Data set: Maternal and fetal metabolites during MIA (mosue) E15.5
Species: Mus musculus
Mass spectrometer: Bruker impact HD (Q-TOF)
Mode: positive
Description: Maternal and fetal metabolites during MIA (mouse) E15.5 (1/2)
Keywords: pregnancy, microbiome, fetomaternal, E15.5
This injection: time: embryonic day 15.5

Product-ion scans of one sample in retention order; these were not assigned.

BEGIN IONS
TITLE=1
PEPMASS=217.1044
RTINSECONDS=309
127.108 9
128.094 8
132.955 10
133.928 5
142.954 6
146.996 9
164.055 8
170.159 5
175.987 4
177.014 6
182.051 11
191.987 7
193.033 11
194.942 9
217.102 100
END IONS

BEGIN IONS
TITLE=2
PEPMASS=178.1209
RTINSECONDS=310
91.055 7
119.048 34
134.010 9
154.943 9
167.059 12
178.123 100
END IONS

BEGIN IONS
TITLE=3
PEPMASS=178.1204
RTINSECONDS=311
119.045 9
128.104 11
132.054 9
143.083 7
151.020 8
157.095 7
172.979 6
178.120 100
END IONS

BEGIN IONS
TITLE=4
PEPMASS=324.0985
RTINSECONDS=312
134.999 14
136.060 14
146.058 67
148.074 13
163.083 16
187.085 15
189.031 100
218.085 12
219.994 16
225.955 22
227.864 18
229.089 16
242.955 11
256.004 13
258.932 11
265.136 14
268.097 14
271.028 16
304.132 12
305.149 15
305.178 12
324.096 61
END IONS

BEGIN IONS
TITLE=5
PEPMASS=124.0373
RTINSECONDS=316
80.049 4
113.964 18
124.038 100
END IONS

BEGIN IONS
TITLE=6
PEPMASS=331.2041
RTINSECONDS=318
100.024 10
127.103 6
146.978 9
175.116 5
198.133 6
210.183 36
211.169 6
226.939 6
230.043 9
234.089 6
246.013 6
251.140 6
266.074 8
268.169 22
270.058 7
286.178 13
309.075 6
313.945 5
314.088 6
314.181 12
326.989 7
331.207 100
END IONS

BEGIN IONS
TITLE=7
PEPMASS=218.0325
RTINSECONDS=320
135.004 79
135.963 100
141.088 66
146.061 63
154.985 87
158.010 55
159.082 63
165.953 61
174.992 53
181.117 50
186.937 45
191.969 50
193.021 74
193.997 47
195.013 55
END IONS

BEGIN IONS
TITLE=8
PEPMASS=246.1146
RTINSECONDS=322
86.006 7
113.007 7
117.067 7
129.071 8
131.003 11
142.119 21
142.142 8
154.121 18
156.981 9
166.005 6
172.045 10
173.022 12
183.076 8
185.081 7
188.084 6
200.112 21
203.069 6
219.117 6
222.001 6
228.097 9
229.095 7
246.114 100
END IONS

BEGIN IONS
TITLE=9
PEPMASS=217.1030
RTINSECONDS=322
84.960 8
98.972 10
107.030 11
116.966 8
135.001 20
136.040 17
145.063 15
151.937 8
151.967 20
155.970 10
156.987 8
159.000 14
168.019 13
174.947 6
175.020 16
176.028 17
182.121 13
193.974 10
194.039 12
199.167 6
211.039 8
217.103 100
END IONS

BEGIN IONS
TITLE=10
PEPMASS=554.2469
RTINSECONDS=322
144.010 57
197.130 55
198.897 57
199.113 61
225.068 89
253.175 61
267.152 84
299.136 55
352.151 61
399.216 66
418.180 66
433.754 57
435.114 96
501.701 86
519.517 66
528.005 70
531.478 93
531.509 100
535.259 57
545.211 95
545.459 63
549.206 71
END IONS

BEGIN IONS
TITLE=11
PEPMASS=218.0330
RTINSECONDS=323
98.974 100
100.990 33
126.082 35
126.972 25
134.940 22
158.010 33
176.973 35
194.037 24
198.083 42
209.092 38
END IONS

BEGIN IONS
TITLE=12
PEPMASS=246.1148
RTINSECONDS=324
95.015 5
107.083 5
114.125 6
116.987 5
123.053 5
138.063 10
142.122 13
146.029 6
154.120 9
155.045 5
156.988 8
159.005 6
166.122 5
173.019 10
177.025 7
183.021 5
191.043 5
200.106 8
219.067 6
228.107 9
228.119 13
246.115 100
END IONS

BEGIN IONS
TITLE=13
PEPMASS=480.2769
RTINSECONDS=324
126.025 86
135.117 47
149.136 58
173.131 56
213.161 48
215.178 61
227.178 97
258.946 47
262.104 65
272.157 50
274.998 62
294.043 44
320.953 53
337.250 100
341.995 45
347.004 55
414.968 45
415.066 56
453.172 55
462.266 86
467.109 45
475.575 55
END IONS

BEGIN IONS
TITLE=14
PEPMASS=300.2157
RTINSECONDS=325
85.028 26
86.030 7
126.020 7
128.986 6
143.993 7
157.057 11
162.123 4
184.145 4
193.096 5
198.923 4
210.080 5
216.999 4
236.936 4
241.146 19
242.138 4
258.242 6
264.234 4
271.266 5
281.185 5
282.110 4
284.274 4
300.217 100
END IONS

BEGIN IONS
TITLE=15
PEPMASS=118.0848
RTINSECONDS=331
89.036 7
91.053 9
98.966 10
115.052 9
118.083 100
END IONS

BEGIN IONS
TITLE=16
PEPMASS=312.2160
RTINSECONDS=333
87.076 7
142.944 8
148.855 7
169.076 8
181.086 8
211.088 32
212.096 22
223.852 11
226.111 7
227.119 10
228.973 8
238.094 7
240.088 100
253.144 19
255.113 65
272.068 8
274.087 14
290.018 10
292.159 8
297.121 55
310.172 10
312.217 69
END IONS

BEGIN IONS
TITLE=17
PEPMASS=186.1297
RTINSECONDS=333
75.026 11
84.959 27
96.077 11
98.974 34
101.987 13
117.073 13
125.987 12
127.093 34
131.003 11
134.997 11
143.959 13
144.952 11
145.102 24
153.135 15
156.040 14
159.079 12
162.988 20
163.113 100
164.025 16
166.896 12
174.063 27
186.133 24
END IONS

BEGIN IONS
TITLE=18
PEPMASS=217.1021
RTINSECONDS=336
98.977 27
105.039 13
134.963 10
142.950 10
146.998 11
149.033 13
151.939 8
158.996 10
173.989 11
175.973 15
188.030 10
195.054 7
204.058 11
217.102 100
END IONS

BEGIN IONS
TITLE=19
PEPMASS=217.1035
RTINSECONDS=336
98.970 7
133.925 4
158.014 10
165.021 9
171.992 6
173.986 4
174.973 7
174.991 7
175.009 9
176.025 16
184.007 12
185.113 6
194.037 6
195.065 8
206.007 9
211.010 8
212.988 7
217.105 100
END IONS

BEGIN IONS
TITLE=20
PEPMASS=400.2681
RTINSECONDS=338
102.023 12
115.071 10
117.995 8
119.084 8
135.115 14
161.136 8
215.004 8
215.048 9
220.075 8
233.232 11
242.047 9
247.992 8
285.132 8
292.114 7
302.974 8
309.097 8
311.172 8
311.951 8
367.033 10
373.076 8
389.713 8
400.272 100
END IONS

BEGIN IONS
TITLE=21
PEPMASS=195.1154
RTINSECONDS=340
100.991 13
135.039 17
142.955 14
148.004 17
152.050 19
155.971 10
157.010 16
158.026 16
167.997 12
177.125 13
195.114 100
END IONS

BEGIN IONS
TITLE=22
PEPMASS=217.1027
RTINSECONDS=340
84.959 12
98.975 12
113.965 7
116.943 8
142.970 7
155.972 8
156.134 5
157.102 8
158.009 4
172.130 9
176.021 6
176.145 8
179.986 7
180.096 11
186.060 10
190.875 4
193.026 18
195.996 8
198.024 9
204.026 8
217.104 100
END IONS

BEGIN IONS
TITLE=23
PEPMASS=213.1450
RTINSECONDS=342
116.966 7
125.981 12
130.989 6
145.040 5
147.947 6
148.969 9
151.008 11
153.045 11
168.016 5
172.096 8
191.970 6
195.100 7
195.130 7
196.966 4
209.984 6
213.144 100
END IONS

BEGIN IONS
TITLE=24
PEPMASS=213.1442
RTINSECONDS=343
89.058 11
113.955 7
130.081 10
131.927 8
131.945 11
132.953 5
140.923 11
147.964 8
149.133 10
149.939 9
149.957 8
168.014 6
171.993 6
173.021 9
183.952 11
195.127 10
198.106 13
201.022 8
203.114 6
210.062 13
213.144 100
END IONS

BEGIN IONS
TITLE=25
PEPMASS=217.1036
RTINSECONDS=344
80.947 7
84.044 11
98.975 10
100.983 7
116.986 9
133.067 11
133.929 6
134.963 7
139.999 8
155.060 9
161.014 7
162.055 10
173.983 5
174.990 9
175.014 8
182.070 10
183.016 7
193.019 8
194.998 7
209.032 7
213.986 6
217.104 100
END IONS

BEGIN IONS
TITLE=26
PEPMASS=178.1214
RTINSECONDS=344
91.051 4
98.976 8
98.985 10
119.047 19
126.972 5
128.982 5
140.998 5
152.058 6
154.054 4
154.928 10
166.011 8
178.125 100
END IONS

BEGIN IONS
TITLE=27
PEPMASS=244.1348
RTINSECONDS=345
80.945 3
88.042 4
93.068 9
107.086 4
121.102 12
122.028 3
129.073 3
131.017 4
140.140 9
143.997 5
155.088 7
163.004 3
196.980 3
198.129 8
200.983 4
203.068 3
203.990 3
205.068 3
225.043 4
226.172 3
227.110 4
244.135 100
END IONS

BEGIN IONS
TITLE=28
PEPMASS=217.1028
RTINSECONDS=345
98.976 10
111.082 14
133.971 10
135.006 14
142.952 15
158.958 11
174.989 7
177.017 21
181.023 5
197.001 11
199.128 15
217.105 100
END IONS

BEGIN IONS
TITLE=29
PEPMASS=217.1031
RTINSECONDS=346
81.070 12
98.975 7
105.038 10
134.959 8
134.995 8
142.067 8
154.134 7
154.974 12
155.979 5
156.175 10
158.014 8
167.969 7
173.073 8
174.987 9
176.030 9
191.091 8
194.032 11
198.105 7
199.131 10
199.166 7
217.103 100
END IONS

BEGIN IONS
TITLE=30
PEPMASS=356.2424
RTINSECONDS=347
97.064 10
116.071 10
132.010 31
133.063 17
135.118 42
136.059 9
140.999 11
147.107 10
163.026 12
189.165 14
189.938 10
251.076 12
269.007 14
269.149 12
274.990 14
279.162 10
288.120 10
294.927 10
321.133 10
339.028 10
354.155 13
356.239 100
END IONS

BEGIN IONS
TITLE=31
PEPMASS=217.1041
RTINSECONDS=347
97.011 8
97.098 10
98.974 16
130.012 10
130.999 10
143.006 9
152.973 6
159.051 12
177.006 10
188.127 7
192.988 9
194.109 11
202.005 6
205.011 8
217.103 100
END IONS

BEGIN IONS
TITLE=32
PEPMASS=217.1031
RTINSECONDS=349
95.015 8
140.019 12
156.959 10
158.011 8
167.061 4
174.959 23
176.976 10
177.002 12
181.050 11
195.015 6
198.146 18
199.037 10
217.102 100
END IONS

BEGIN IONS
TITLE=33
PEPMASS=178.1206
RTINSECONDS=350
119.047 25
131.001 17
135.080 9
143.054 12
178.124 100
END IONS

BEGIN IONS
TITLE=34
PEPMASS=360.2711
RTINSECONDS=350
85.027 18
105.036 9
123.114 13
139.116 8
151.107 7
163.144 13
180.141 8
181.123 10
181.154 6
199.171 7
208.059 6
235.984 10
255.117 9
267.164 7
270.985 7
283.189 17
286.067 8
300.868 7
331.016 9
350.678 8
351.120 7
360.272 100
END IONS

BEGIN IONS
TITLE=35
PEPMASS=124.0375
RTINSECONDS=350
79.055 2
97.023 5
99.948 3
113.964 6
124.038 100
END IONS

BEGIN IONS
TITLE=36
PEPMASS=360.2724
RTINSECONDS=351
85.028 6
86.033 9
95.922 11
163.124 8
164.067 8
178.960 7
201.087 6
239.047 9
253.102 7
287.132 7
294.958 10
317.122 7
319.018 8
320.172 10
332.153 6
337.092 10
340.248 7
342.000 9
345.027 7
358.207 7
358.264 13
360.277 100
END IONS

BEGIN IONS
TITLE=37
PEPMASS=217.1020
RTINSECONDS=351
115.055 7
121.097 20
153.934 10
154.965 8
157.926 8
158.008 17
158.134 7
159.002 12
162.044 10
173.104 5
173.982 9
174.983 15
175.949 7
175.994 12
177.004 23
217.101 100
END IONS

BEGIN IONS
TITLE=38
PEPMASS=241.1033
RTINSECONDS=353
90.059 5
98.977 19
99.975 10
107.082 7
176.015 6
180.989 5
183.096 7
191.045 7
192.098 4
192.212 5
195.017 10
238.037 6
241.104 100
END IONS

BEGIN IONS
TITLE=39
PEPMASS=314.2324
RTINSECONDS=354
85.028 12
135.114 16
171.143 9
173.051 7
174.994 7
182.013 15
198.138 13
199.112 6
212.200 83
213.133 8
221.059 8
223.874 7
233.073 8
248.045 9
255.269 8
269.090 12
270.151 7
271.058 10
273.014 7
297.928 14
312.119 7
314.234 100
END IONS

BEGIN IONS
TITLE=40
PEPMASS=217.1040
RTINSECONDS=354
98.975 9
117.047 11
132.958 6
134.973 11
140.994 6
145.085 7
148.003 7
150.006 9
155.968 6
157.096 10
167.042 11
175.974 6
217.103 100
END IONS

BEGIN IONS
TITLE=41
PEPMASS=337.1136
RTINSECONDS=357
115.052 8
168.927 7
189.163 5
215.869 6
216.055 11
223.029 10
233.981 8
240.093 8
265.016 5
277.093 6
278.183 6
290.868 5
294.080 7
296.905 8
306.668 7
318.119 5
320.172 7
328.058 6
335.075 10
335.138 8
335.222 6
337.112 100
END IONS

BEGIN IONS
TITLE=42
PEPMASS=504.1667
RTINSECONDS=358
84.042 16
107.991 20
130.047 16
156.064 14
173.092 13
175.034 12
210.011 36
249.105 12
261.108 12
338.128 15
339.054 47
339.154 15
340.052 15
352.147 13
428.449 12
430.155 14
440.136 12
443.690 12
463.204 12
466.291 12
493.239 12
504.168 100
END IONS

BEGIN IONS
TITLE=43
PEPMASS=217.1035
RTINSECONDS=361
100.987 6
116.989 6
126.971 6
130.082 8
140.070 10
150.973 6
152.972 6
156.057 8
158.082 7
172.045 6
174.982 6
176.987 4
177.013 5
187.069 11
190.033 8
192.994 8
194.944 8
198.101 7
209.974 6
215.004 5
217.103 100
END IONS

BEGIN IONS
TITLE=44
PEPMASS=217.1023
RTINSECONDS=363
98.975 8
116.990 7
118.995 5
133.922 11
134.884 4
140.992 8
148.033 9
148.090 11
174.976 10
176.980 9
177.986 7
185.066 8
188.100 4
192.974 8
193.010 8
194.980 13
195.048 11
199.140 12
204.041 10
217.103 100
END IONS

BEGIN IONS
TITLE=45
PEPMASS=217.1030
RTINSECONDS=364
84.008 5
97.989 6
98.974 8
111.993 9
132.968 5
133.924 10
138.996 7
145.047 6
151.934 5
155.012 8
158.996 3
173.985 6
174.970 3
181.025 5
192.978 6
193.018 12
194.089 8
200.168 10
205.094 7
217.104 100
END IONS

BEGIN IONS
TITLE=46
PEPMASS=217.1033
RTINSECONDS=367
115.050 7
134.965 7
136.927 10
140.000 10
146.993 7
147.970 5
155.970 5
156.929 7
164.000 8
174.947 12
174.993 6
175.964 7
176.971 7
182.987 6
184.039 9
186.998 11
191.967 7
192.975 10
192.997 6
195.099 12
206.089 9
217.103 100
END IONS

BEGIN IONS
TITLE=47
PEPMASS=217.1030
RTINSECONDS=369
98.975 11
127.963 12
132.971 5
133.929 11
133.970 15
149.990 7
162.011 11
174.969 8
176.021 7
176.991 8
190.087 7
195.019 7
211.949 7
217.103 100
END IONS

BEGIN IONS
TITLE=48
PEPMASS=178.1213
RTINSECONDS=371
91.052 10
97.979 4
97.995 6
119.047 25
130.999 10
137.949 6
138.005 6
144.016 8
145.052 9
149.074 9
156.087 17
166.023 11
178.124 100
END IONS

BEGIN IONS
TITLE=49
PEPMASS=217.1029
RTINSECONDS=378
98.987 5
127.056 12
135.958 9
136.917 7
140.003 5
146.038 7
148.007 7
153.980 9
158.153 5
158.990 4
162.976 11
173.982 10
176.972 17
181.124 8
184.088 11
185.895 6
192.974 5
194.981 7
202.073 9
207.006 4
211.086 6
217.103 100
END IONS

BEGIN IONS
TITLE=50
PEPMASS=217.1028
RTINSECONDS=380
116.985 14
131.970 8
133.106 6
133.922 6
138.934 5
139.024 6
146.994 7
151.939 8
157.098 8
158.014 7
159.008 14
169.985 7
173.071 6
174.973 6
177.959 10
192.976 7
211.976 7
217.104 100
END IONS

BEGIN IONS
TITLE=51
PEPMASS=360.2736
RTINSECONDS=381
81.066 4
83.081 5
85.027 44
95.083 4
118.877 4
145.048 27
145.106 5
182.111 4
199.149 7
204.109 4
219.986 7
247.170 4
253.097 4
255.974 5
283.179 9
291.123 6
308.099 7
315.131 8
338.995 4
341.239 9
342.241 5
360.276 100
END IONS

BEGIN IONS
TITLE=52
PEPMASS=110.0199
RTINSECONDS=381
86.999 81
99.015 100
99.948 45
104.999 47
END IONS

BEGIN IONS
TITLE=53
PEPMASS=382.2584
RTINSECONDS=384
85.025 6
93.067 4
115.963 5
127.033 5
128.920 5
133.065 4
145.049 4
145.972 5
211.069 4
221.096 6
232.119 26
270.969 5
311.190 4
315.041 4
319.103 5
321.118 4
323.184 6
327.114 5
336.679 6
336.914 4
338.977 5
382.259 100
END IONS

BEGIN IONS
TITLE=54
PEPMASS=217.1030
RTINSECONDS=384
98.974 8
105.034 10
107.054 16
133.934 8
133.959 10
134.886 8
139.107 10
154.930 8
156.976 15
173.958 5
174.988 7
175.024 6
177.007 12
183.018 6
185.972 14
193.001 19
193.039 9
194.981 7
195.026 9
197.117 11
217.102 100
END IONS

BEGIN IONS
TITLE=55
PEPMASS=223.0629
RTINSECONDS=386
98.973 9
99.978 12
119.050 12
135.045 9
140.939 10
149.019 9
151.020 10
158.012 16
158.971 11
163.040 12
178.084 11
179.104 10
189.020 12
190.998 15
191.057 8
192.997 9
198.987 9
199.992 9
207.032 25
208.993 11
209.011 20
223.063 100
END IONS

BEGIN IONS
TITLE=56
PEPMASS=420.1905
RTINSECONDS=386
152.946 11
184.109 9
189.099 12
197.118 10
201.110 11
202.952 12
233.097 10
288.127 15
292.981 10
313.097 11
321.998 11
328.117 28
338.199 10
342.130 9
343.148 25
352.052 9
352.963 12
370.138 12
372.927 12
397.051 12
418.204 10
420.194 100
END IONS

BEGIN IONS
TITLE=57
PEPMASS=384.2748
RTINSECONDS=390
85.028 12
121.102 7
157.100 9
159.102 9
171.994 8
190.939 8
196.939 10
205.128 8
211.981 10
213.992 9
272.035 12
276.989 8
280.992 9
287.132 12
288.970 8
305.059 8
307.040 7
323.044 9
330.020 8
334.999 9
359.097 9
384.276 100
END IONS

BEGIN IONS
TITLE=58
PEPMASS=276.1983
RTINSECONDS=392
140.997 11
163.128 12
163.146 51
164.917 9
181.154 23
191.969 15
193.943 10
199.166 8
200.168 10
208.071 13
236.055 8
245.122 14
252.113 12
255.128 8
255.998 17
259.144 10
259.174 100
260.169 7
274.272 15
END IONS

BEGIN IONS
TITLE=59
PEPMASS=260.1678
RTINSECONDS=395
87.024 27
116.984 7
125.026 6
127.037 7
156.177 15
158.014 6
171.122 7
200.030 6
214.164 11
218.065 9
240.267 8
243.141 7
247.148 10
260.169 100
END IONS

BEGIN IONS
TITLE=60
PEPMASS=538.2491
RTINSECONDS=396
104.103 3
122.032 3
143.084 4
155.010 4
184.073 3
355.208 4
379.299 4
390.124 3
498.492 11
500.538 5
502.232 15
503.229 9
518.331 15
518.993 4
519.317 4
520.241 20
521.254 4
523.295 5
524.234 5
529.226 5
536.345 11
538.249 100
END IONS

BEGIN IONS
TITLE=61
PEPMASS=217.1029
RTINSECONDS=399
95.004 9
98.982 5
133.926 8
136.938 10
139.997 12
157.015 12
158.998 7
159.150 9
193.023 10
217.105 100
END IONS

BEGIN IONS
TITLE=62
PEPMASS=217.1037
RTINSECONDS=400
111.050 8
133.929 13
143.957 6
167.987 6
174.996 5
175.979 9
177.004 6
187.987 8
192.999 7
194.983 4
204.007 9
207.020 7
211.060 3
217.103 100
END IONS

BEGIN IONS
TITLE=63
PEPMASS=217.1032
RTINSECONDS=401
92.953 9
97.993 6
132.007 8
134.886 7
146.985 5
158.007 7
170.081 6
173.979 7
174.969 6
174.987 7
192.976 7
194.945 5
194.986 12
205.099 6
206.008 9
207.085 7
212.971 6
217.104 100
END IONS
